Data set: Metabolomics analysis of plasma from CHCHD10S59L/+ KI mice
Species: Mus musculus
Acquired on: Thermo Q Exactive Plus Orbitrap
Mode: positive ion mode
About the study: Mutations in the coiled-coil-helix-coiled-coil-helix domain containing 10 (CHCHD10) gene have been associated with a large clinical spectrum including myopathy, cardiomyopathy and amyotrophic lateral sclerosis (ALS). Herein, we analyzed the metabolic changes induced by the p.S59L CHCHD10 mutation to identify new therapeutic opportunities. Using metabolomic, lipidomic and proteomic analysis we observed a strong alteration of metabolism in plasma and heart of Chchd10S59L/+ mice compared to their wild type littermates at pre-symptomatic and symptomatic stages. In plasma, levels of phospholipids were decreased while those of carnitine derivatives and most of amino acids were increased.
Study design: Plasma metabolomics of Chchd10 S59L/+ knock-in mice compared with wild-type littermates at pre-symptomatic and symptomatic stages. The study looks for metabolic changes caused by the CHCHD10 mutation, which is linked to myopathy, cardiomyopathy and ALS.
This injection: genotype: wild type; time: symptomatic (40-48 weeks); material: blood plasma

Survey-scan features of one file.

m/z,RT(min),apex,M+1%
808.233,0.96,5.2e6,56
738.155,0.96,4.1e6,52
668.076,0.98,5.6e6,45
293.212,1.11,1.7e7,19
311.222,1.11,6.6e6,21
679.568,1.11,1.8e6,44
696.595,1.11,5.9e6,56
768.580,1.11,3.5e6,55
663.573,1.12,4.1e6,56
677.553,1.12,2.8e6,40
693.548,1.12,2.6e6,42
301.217,1.12,2.2e6,26
369.353,1.12,1.3e8,29
383.332,1.12,2.5e7,-
367.337,1.12,1.5e7,32
698.611,1.12,7.3e6,48
319.228,1.12,3.9e6,24
663.456,1.12,3.3e6,41
736.590,1.12,3.2e6,48
161.133,1.12,3.0e6,15
315.196,1.12,2.5e6,-
738.605,1.12,2.2e6,49
615.370,1.13,1.9e6,44
351.218,1.13,5.5e6,-
719.563,1.13,2.0e6,60
754.600,1.14,3.1e6,47
637.307,1.14,2.2e7,33
333.207,1.14,5.4e6,20
335.223,1.14,3.4e6,23
752.585,1.14,2.1e6,42
654.334,1.15,3.2e7,37
349.202,1.15,2.4e6,-
384.335,1.15,7.3e6,-
527.338,1.15,3.4e6,42
431.180,1.16,2.0e6,27
176.107,1.17,3.9e6,14
429.374,1.17,1.1e7,33
383.234,1.17,2.9e6,-
149.096,1.18,1.7e7,-
147.081,1.18,1.1e7,12
351.181,1.18,5.7e6,21
335.186,1.18,4.5e6,-
483.276,1.18,3.8e6,-
133.101,1.18,4.2e7,11
337.202,1.18,4.0e7,22
189.113,1.18,2.2e7,11
171.102,1.18,9.9e6,12
105.070,1.18,5.8e6,-
270.171,1.18,5.8e6,14
319.191,1.18,4.0e6,24
303.232,1.18,3.7e6,20
127.076,1.18,2.2e6,-
235.133,1.18,2.1e6,-
485.291,1.18,3.2e8,32
502.317,1.18,1.6e8,32
530.349,1.18,1.1e7,36
252.160,1.18,3.6e6,14
297.243,1.18,3.0e6,23
638.517,1.18,2.4e6,45
353.197,1.19,2.1e7,20
295.227,1.19,1.6e7,20
277.217,1.19,1.2e7,21
91.055,1.19,5.5e6,-
467.281,1.19,5.1e6,-
445.369,1.19,2.7e6,-
256.155,1.19,2.4e6,-
217.123,1.19,2.4e6,-
384.239,1.19,2.1e6,22
150.100,1.19,2.1e6,-
501.286,1.19,6.4e6,-
118.066,1.19,4.8e6,-
317.212,1.19,3.6e6,21
499.270,1.19,2.2e6,41
179.143,1.19,2.1e6,-
325.238,1.19,2.0e6,-
238.144,1.19,1.9e6,21
307.227,1.19,1.9e6,21
340.358,1.20,3.0e6,31
352.249,1.20,2.8e6,-
422.400,1.20,2.8e6,28
354.374,1.20,2.2e6,-
330.265,1.20,2.1e6,-
321.316,1.20,2.1e6,-
366.374,1.20,2.0e6,27
338.342,1.20,1.1e8,24
393.287,1.20,6.0e7,23
376.260,1.20,5.8e7,24
226.181,1.20,4.0e7,14
228.196,1.20,3.8e7,15
244.191,1.20,1.7e7,13
209.154,1.20,1.3e7,13
208.170,1.20,7.6e6,16
191.143,1.20,6.5e6,15
153.091,1.20,4.8e6,-
175.148,1.20,4.8e6,13
410.400,1.20,4.0e6,35
181.159,1.20,3.1e6,-
421.319,1.20,2.7e6,-
401.343,1.21,2.7e7,31
312.327,1.21,1.0e7,25
